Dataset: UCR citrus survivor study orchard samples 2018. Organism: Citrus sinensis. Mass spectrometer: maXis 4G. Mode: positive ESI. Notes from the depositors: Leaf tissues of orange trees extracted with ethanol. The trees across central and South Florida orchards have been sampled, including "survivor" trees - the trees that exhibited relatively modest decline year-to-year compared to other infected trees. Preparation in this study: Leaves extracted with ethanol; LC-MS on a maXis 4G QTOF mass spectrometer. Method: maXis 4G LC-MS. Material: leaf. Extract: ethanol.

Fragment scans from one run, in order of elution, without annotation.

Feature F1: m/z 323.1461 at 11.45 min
mz:323.1450 h:100, mz:281.0800 h:40, mz:239.0690 h:19, mz:241.0490 h:17, mz:297.1051 h:14, mz:213.0555 h:12, mz:285.1098 h:11, mz:299.0896 h:10, mz:201.0569 h:10, mz:255.0639 h:10

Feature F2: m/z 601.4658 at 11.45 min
mz:601.4664 h:100, mz:599.2725 h:21, mz:345.2452 h:19, mz:599.2371 h:12, mz:599.5228 h:11, mz:543.4298 h:10, mz:125.0589 h:8, mz:243.1721 h:8, mz:81.0689 h:7, mz:346.2447 h:7

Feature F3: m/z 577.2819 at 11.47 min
mz:349.1422 h:100, mz:350.1447 h:35, mz:549.2809 h:32, mz:503.2422 h:19, mz:346.2478 h:18, mz:421.2381 h:12, mz:391.1903 h:11, mz:353.2079 h:10, mz:550.2949 h:10, mz:575.3696 h:10

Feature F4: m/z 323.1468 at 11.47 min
mz:323.1448 h:100, mz:241.0482 h:28, mz:281.0818 h:28, mz:297.1153 h:20, mz:271.0962 h:19, mz:311.1324 h:19, mz:279.9061 h:17, mz:285.1104 h:16, mz:255.0689 h:13, mz:243.8834 h:12

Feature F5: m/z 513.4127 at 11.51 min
mz:513.4134 h:100, mz:511.2560 h:9, mz:251.0643 h:8, mz:498.9960 h:8, mz:267.1204 h:8, mz:235.7944 h:8, mz:337.0050 h:8, mz:511.3354 h:8, mz:253.1038 h:7, mz:256.2652 h:7

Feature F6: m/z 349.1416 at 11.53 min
mz:347.1866 h:100, mz:227.0775 h:96, mz:291.1198 h:96, mz:162.9047 h:87, mz:170.0588 h:87, mz:257.0661 h:71, mz:293.1353 h:71, mz:305.0677 h:69, mz:99.0816 h:67, mz:192.0263 h:58

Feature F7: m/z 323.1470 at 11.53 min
mz:323.1457 h:100, mz:281.0787 h:81, mz:239.0687 h:26, mz:255.0638 h:26, mz:297.1149 h:24, mz:183.0823 h:19, mz:185.0654 h:15, mz:229.0509 h:14, mz:311.1273 h:14, mz:295.1444 h:13

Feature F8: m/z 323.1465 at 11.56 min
mz:323.1454 h:100, mz:281.0796 h:16, mz:239.0707 h:13, mz:255.0624 h:13, mz:241.0488 h:12, mz:297.1122 h:11, mz:299.0869 h:11, mz:300.0917 h:10, mz:241.0868 h:9, mz:201.0546 h:8

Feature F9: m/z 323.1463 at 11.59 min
mz:323.1473 h:100, mz:281.0791 h:39, mz:241.0470 h:23, mz:237.1087 h:21, mz:211.0761 h:21, mz:183.0759 h:20, mz:279.1577 h:17, mz:299.0935 h:17, mz:217.0464 h:16, mz:203.1843 h:15

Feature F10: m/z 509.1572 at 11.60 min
mz:281.0813 h:100, mz:252.0725 h:21, mz:251.0613 h:16, mz:265.0841 h:11, mz:282.0814 h:11, mz:165.0513 h:11, mz:267.0924 h:10, mz:184.8886 h:10, mz:469.3920 h:10, mz:123.0409 h:9

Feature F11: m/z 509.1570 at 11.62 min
mz:281.0753 h:100, mz:251.0691 h:89, mz:282.0793 h:42, mz:269.0791 h:22, mz:507.1788 h:21, mz:274.2735 h:19, mz:267.0944 h:17, mz:265.0834 h:16, mz:307.1537 h:16, mz:223.1276 h:16

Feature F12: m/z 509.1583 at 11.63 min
mz:281.0792 h:100, mz:265.0861 h:49, mz:251.0622 h:27, mz:507.1785 h:17, mz:299.0855 h:17, mz:269.0777 h:15, mz:346.7978 h:15, mz:207.0673 h:12, mz:279.1194 h:12, mz:445.2669 h:11

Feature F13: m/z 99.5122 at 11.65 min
mz:97.0086 h:100, mz:88.0058 h:69, mz:98.0077 h:45, mz:83.9980 h:13

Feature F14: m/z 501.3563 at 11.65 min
mz:501.3634 h:100, mz:499.2501 h:16, mz:498.2846 h:15, mz:376.2804 h:15, mz:295.1528 h:14, mz:97.0655 h:14, mz:181.0851 h:14, mz:229.0520 h:12, mz:469.2125 h:12, mz:177.0549 h:11

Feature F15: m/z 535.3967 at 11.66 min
mz:535.3995 h:100, mz:281.0843 h:30, mz:299.3076 h:18, mz:532.3544 h:16, mz:282.2744 h:13, mz:299.0820 h:12, mz:309.1628 h:11, mz:396.2992 h:11, mz:209.1090 h:10, mz:99.0775 h:10

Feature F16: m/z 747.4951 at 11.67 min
mz:747.4966 h:100, mz:148.9966 h:34, mz:324.3331 h:13, mz:550.5258 h:13, mz:745.3851 h:12, mz:166.1280 h:12, mz:745.4769 h:11, mz:576.4957 h:11, mz:621.5003 h:11, mz:745.4196 h:11

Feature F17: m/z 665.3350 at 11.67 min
mz:559.2695 h:100, mz:665.3294 h:82, mz:560.2775 h:46, mz:549.2865 h:38, mz:619.2953 h:34, mz:561.2618 h:23, mz:620.2914 h:20, mz:587.2698 h:18, mz:503.2455 h:16, mz:419.2169 h:16

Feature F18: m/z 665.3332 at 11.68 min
mz:665.3323 h:100, mz:559.2732 h:51, mz:619.2972 h:21, mz:560.2759 h:19, mz:587.2766 h:16, mz:549.2934 h:14, mz:559.2236 h:14, mz:620.2970 h:14, mz:184.8885 h:13, mz:123.0417 h:12

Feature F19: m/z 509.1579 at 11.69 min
mz:281.0781 h:100, mz:282.0762 h:23, mz:251.0755 h:22, mz:507.2867 h:21, mz:107.0883 h:18, mz:300.0906 h:18, mz:186.0697 h:16, mz:265.0870 h:16, mz:165.0889 h:15, mz:256.2653 h:14

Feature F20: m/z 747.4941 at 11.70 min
mz:747.4972 h:100, mz:621.4803 h:39, mz:148.9965 h:38, mz:360.8065 h:19, mz:324.3213 h:18, mz:184.8894 h:18, mz:745.4819 h:16, mz:147.0426 h:16, mz:80.0574 h:14, mz:218.1697 h:13

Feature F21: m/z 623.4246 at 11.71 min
mz:497.4233 h:100, mz:498.4377 h:41, mz:119.0859 h:26, mz:621.3020 h:26, mz:237.1070 h:24, mz:97.1025 h:23, mz:319.0894 h:22, mz:576.8463 h:18, mz:98.9828 h:18, mz:115.9754 h:16

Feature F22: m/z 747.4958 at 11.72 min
mz:747.4985 h:100, mz:148.9963 h:38, mz:467.2504 h:28, mz:621.4925 h:18, mz:745.4973 h:16, mz:744.5052 h:15, mz:745.3857 h:15, mz:378.8268 h:14, mz:170.9774 h:14, mz:337.1071 h:13

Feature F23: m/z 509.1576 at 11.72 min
mz:281.0772 h:100, mz:251.0754 h:34, mz:265.0826 h:33, mz:299.0890 h:14, mz:249.1665 h:12, mz:263.1679 h:12, mz:153.0506 h:11, mz:184.8844 h:11, mz:77.0049 h:9, mz:280.1320 h:9

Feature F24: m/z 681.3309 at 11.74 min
mz:681.3241 h:100, mz:593.2711 h:57, mz:503.2420 h:44, mz:594.2819 h:20, mz:549.2815 h:18, mz:608.3057 h:17, mz:575.2571 h:11, mz:377.2457 h:10, mz:488.2166 h:10, mz:501.2325 h:10

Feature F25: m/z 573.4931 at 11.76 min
mz:573.4959 h:100, mz:345.2426 h:58, mz:125.0584 h:37, mz:349.1390 h:37, mz:243.1775 h:29, mz:571.4399 h:28, mz:80.9481 h:23, mz:571.3176 h:20, mz:261.1836 h:15, mz:420.1849 h:14

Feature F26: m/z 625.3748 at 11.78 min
mz:625.3683 h:100, mz:497.4200 h:78, mz:623.3246 h:23, mz:623.3968 h:23, mz:183.0455 h:21, mz:498.4242 h:21, mz:109.1006 h:20, mz:123.0414 h:19, mz:340.3463 h:19, mz:621.9995 h:17

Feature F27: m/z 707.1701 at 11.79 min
mz:707.1669 h:100, mz:445.3322 h:4, mz:184.8882 h:4, mz:577.4946 h:4, mz:213.0715 h:4, mz:205.0223 h:4, mz:372.1219 h:4, mz:137.0560 h:3, mz:445.1152 h:3, mz:137.0805 h:3

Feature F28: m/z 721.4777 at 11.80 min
mz:721.4720 h:100, mz:599.4995 h:92, mz:148.9960 h:58, mz:719.2283 h:27, mz:183.0390 h:24, mz:595.4684 h:24, mz:190.9953 h:22, mz:554.2589 h:21, mz:596.4707 h:21, mz:718.2231 h:20

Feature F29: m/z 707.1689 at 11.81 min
mz:707.1693 h:100, mz:577.5220 h:12, mz:703.5480 h:8, mz:299.0825 h:4, mz:372.1005 h:4, mz:121.0591 h:3, mz:373.1015 h:3, mz:477.2585 h:3, mz:634.1460 h:3, mz:705.4429 h:3

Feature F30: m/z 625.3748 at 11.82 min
mz:625.3749 h:100, mz:311.2993 h:14, mz:622.0443 h:13, mz:497.4220 h:13, mz:623.0321 h:12, mz:181.0423 h:9, mz:371.1046 h:9, mz:123.0782 h:9, mz:83.0829 h:8, mz:228.9269 h:8

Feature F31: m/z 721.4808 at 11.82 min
mz:599.5076 h:100, mz:721.4866 h:72, mz:718.2224 h:27, mz:81.0685 h:24, mz:595.4712 h:23, mz:337.1193 h:22, mz:196.2131 h:16, mz:211.1468 h:13, mz:393.0801 h:12, mz:145.0980 h:12

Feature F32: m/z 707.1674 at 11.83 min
mz:707.1685 h:100, mz:577.5154 h:12, mz:578.5237 h:10, mz:80.9496 h:10, mz:421.2874 h:9, mz:705.5481 h:9, mz:297.1275 h:9, mz:110.1010 h:8, mz:372.0906 h:8, mz:287.2015 h:8

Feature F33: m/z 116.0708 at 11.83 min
mz:116.0696 h:100, mz:76.9326 h:11

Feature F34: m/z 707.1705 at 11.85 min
mz:707.1730 h:100, mz:225.0450 h:18, mz:577.5240 h:16, mz:123.0415 h:15, mz:388.9284 h:15, mz:579.5298 h:13, mz:578.5211 h:12, mz:283.1558 h:12, mz:447.2998 h:12, mz:532.6822 h:11

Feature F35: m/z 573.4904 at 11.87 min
mz:349.1376 h:100, mz:573.4913 h:92, mz:345.2370 h:74, mz:571.2698 h:24, mz:125.0590 h:16, mz:93.0672 h:15, mz:286.0237 h:15, mz:345.1611 h:14, mz:205.0555 h:14, mz:221.1896 h:14

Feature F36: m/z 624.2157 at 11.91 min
mz:624.2144 h:100, mz:494.1530 h:92, mz:622.0292 h:59, mz:467.1251 h:51, mz:496.1562 h:51, mz:596.2248 h:46, mz:621.3168 h:44, mz:481.1291 h:28, mz:495.1575 h:27, mz:468.1220 h:27

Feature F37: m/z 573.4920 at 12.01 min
mz:573.4949 h:100, mz:345.2420 h:47, mz:349.1445 h:18, mz:80.9497 h:14, mz:571.4584 h:13, mz:121.1016 h:13, mz:115.0797 h:9, mz:292.2693 h:9, mz:512.8604 h:9, mz:552.3426 h:9

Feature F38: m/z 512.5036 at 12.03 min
mz:512.5065 h:100, mz:283.2612 h:26, mz:251.0652 h:11, mz:256.2640 h:7, mz:282.0852 h:6, mz:209.0789 h:6, mz:259.0947 h:6, mz:237.1144 h:5, mz:137.0563 h:5, mz:288.8530 h:5

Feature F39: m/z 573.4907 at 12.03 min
mz:573.4943 h:100, mz:349.1423 h:61, mz:345.2375 h:41, mz:570.5050 h:21, mz:81.0295 h:16, mz:571.2971 h:14, mz:249.0806 h:13, mz:120.0051 h:11, mz:543.8561 h:11, mz:143.0683 h:11

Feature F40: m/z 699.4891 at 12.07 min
mz:699.4801 h:100, mz:363.2169 h:26, mz:573.4892 h:25, mz:574.4986 h:15, mz:419.2395 h:14, mz:420.2372 h:7, mz:364.2182 h:7, mz:577.5003 h:6, mz:313.2726 h:6, mz:575.4980 h:5

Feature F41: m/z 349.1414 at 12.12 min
mz:349.1432 h:100, mz:347.2556 h:11, mz:293.1399 h:10, mz:235.0990 h:10, mz:193.0893 h:9, mz:289.1340 h:8, mz:113.0605 h:8, mz:181.0801 h:7, mz:219.0993 h:7, mz:242.9506 h:7

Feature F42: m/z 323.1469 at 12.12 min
mz:323.1479 h:100, mz:281.0759 h:30, mz:233.8963 h:12, mz:321.1633 h:10, mz:299.0919 h:9, mz:248.1140 h:8, mz:230.8879 h:8, mz:271.0985 h:7, mz:187.0840 h:7, mz:285.1156 h:7

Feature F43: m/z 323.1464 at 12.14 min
mz:323.1484 h:100, mz:281.0772 h:20, mz:297.1133 h:14, mz:255.0632 h:14, mz:196.0901 h:13, mz:241.0475 h:13, mz:282.0834 h:13, mz:239.0755 h:12, mz:265.1064 h:12, mz:213.0532 h:11

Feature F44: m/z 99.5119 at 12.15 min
mz:97.0086 h:100, mz:78.9992 h:71, mz:98.0099 h:56, mz:89.0003 h:42, mz:83.9969 h:32, mz:88.0004 h:11

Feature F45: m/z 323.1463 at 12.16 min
mz:323.1484 h:100, mz:281.0764 h:23, mz:297.1128 h:15, mz:299.0890 h:12, mz:241.0591 h:8, mz:295.1249 h:8, mz:311.1216 h:7, mz:321.1621 h:7, mz:123.0802 h:6, mz:183.0791 h:6

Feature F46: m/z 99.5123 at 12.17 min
mz:97.0101 h:100, mz:88.0048 h:67, mz:81.8755 h:17, mz:97.9966 h:14, mz:88.9971 h:5

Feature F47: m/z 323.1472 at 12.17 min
mz:323.1468 h:100, mz:241.0466 h:14, mz:299.0854 h:14, mz:227.0687 h:12, mz:181.0858 h:12, mz:281.0779 h:10, mz:211.0754 h:10, mz:229.0442 h:10, mz:261.8997 h:9, mz:239.0678 h:9

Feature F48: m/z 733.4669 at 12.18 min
mz:277.1788 h:100, mz:589.4392 h:57, mz:590.4594 h:46, mz:137.0599 h:41, mz:313.2765 h:27, mz:212.2544 h:25, mz:731.5671 h:25, mz:231.1757 h:23, mz:715.4799 h:21, mz:196.0060 h:20

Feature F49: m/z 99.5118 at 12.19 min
mz:88.0033 h:100, mz:97.0085 h:79, mz:78.9994 h:16, mz:93.0013 h:14, mz:83.0479 h:13, mz:76.9405 h:11

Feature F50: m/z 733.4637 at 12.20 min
mz:589.4474 h:100, mz:590.4536 h:39, mz:277.1822 h:35, mz:137.0573 h:31, mz:278.1774 h:19, mz:607.4471 h:18, mz:731.4727 h:18, mz:731.5635 h:15, mz:175.1464 h:12, mz:160.0008 h:11

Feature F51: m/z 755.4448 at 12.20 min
mz:755.4407 h:100, mz:629.4271 h:55, mz:123.0428 h:16, mz:222.1206 h:14, mz:415.2191 h:14, mz:752.5309 h:13, mz:189.0018 h:12, mz:317.1729 h:12, mz:335.1752 h:11, mz:630.4363 h:11

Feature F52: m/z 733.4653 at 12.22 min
mz:589.4463 h:100, mz:590.4467 h:70, mz:277.1758 h:27, mz:137.0591 h:24, mz:231.1742 h:18, mz:249.1794 h:16, mz:607.4470 h:15, mz:175.1448 h:14, mz:731.5657 h:13, mz:591.4504 h:12

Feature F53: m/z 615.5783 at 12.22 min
mz:615.5832 h:100, mz:292.1586 h:10, mz:85.1054 h:9, mz:612.2719 h:9, mz:154.0595 h:8, mz:443.2760 h:8, mz:536.3080 h:7, mz:510.6162 h:7, mz:153.0559 h:7, mz:411.1968 h:7

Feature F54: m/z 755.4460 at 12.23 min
mz:629.4360 h:100, mz:755.4479 h:83, mz:630.4443 h:29, mz:281.1422 h:16, mz:184.8888 h:15, mz:317.1741 h:12, mz:753.5500 h:12, mz:586.2547 h:11, mz:631.4505 h:10, mz:123.0870 h:9

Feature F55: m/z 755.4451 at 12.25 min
mz:755.4449 h:100, mz:629.4403 h:67, mz:630.4366 h:22, mz:631.4601 h:20, mz:647.4471 h:14, mz:317.1754 h:13, mz:629.3721 h:12, mz:751.5390 h:12, mz:292.1667 h:9, mz:209.1170 h:9

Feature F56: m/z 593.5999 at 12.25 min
mz:310.3103 h:100, mz:593.6050 h:50, mz:311.3116 h:28, mz:309.3227 h:22, mz:327.3387 h:19, mz:328.3416 h:8, mz:312.3274 h:7, mz:273.7950 h:6, mz:591.4117 h:6, mz:220.1055 h:6

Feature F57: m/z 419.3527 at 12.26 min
mz:153.0531 h:100, mz:419.3558 h:88, mz:417.1715 h:22, mz:417.2069 h:18, mz:154.0598 h:18, mz:211.0735 h:17, mz:233.0826 h:16, mz:358.9364 h:16, mz:173.1312 h:15, mz:371.7866 h:12

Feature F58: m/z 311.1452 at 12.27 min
mz:311.1410 h:100, mz:309.1305 h:48, mz:243.0734 h:42, mz:137.0588 h:34, mz:309.1712 h:32, mz:257.0818 h:31, mz:237.1162 h:28, mz:181.0860 h:28, mz:139.0737 h:26, mz:197.0418 h:22

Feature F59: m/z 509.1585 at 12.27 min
mz:281.0785 h:100, mz:256.2661 h:38, mz:251.0691 h:38, mz:282.0821 h:37, mz:283.2661 h:33, mz:123.0415 h:32, mz:299.0872 h:28, mz:193.0799 h:27, mz:507.2438 h:27, mz:251.1252 h:22

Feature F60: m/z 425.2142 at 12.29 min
mz:425.2183 h:100, mz:237.1110 h:53, mz:423.1953 h:38, mz:123.0452 h:26, mz:177.0880 h:18, mz:189.0565 h:18, mz:143.0664 h:17, mz:165.0519 h:17, mz:235.0927 h:15, mz:233.1604 h:13
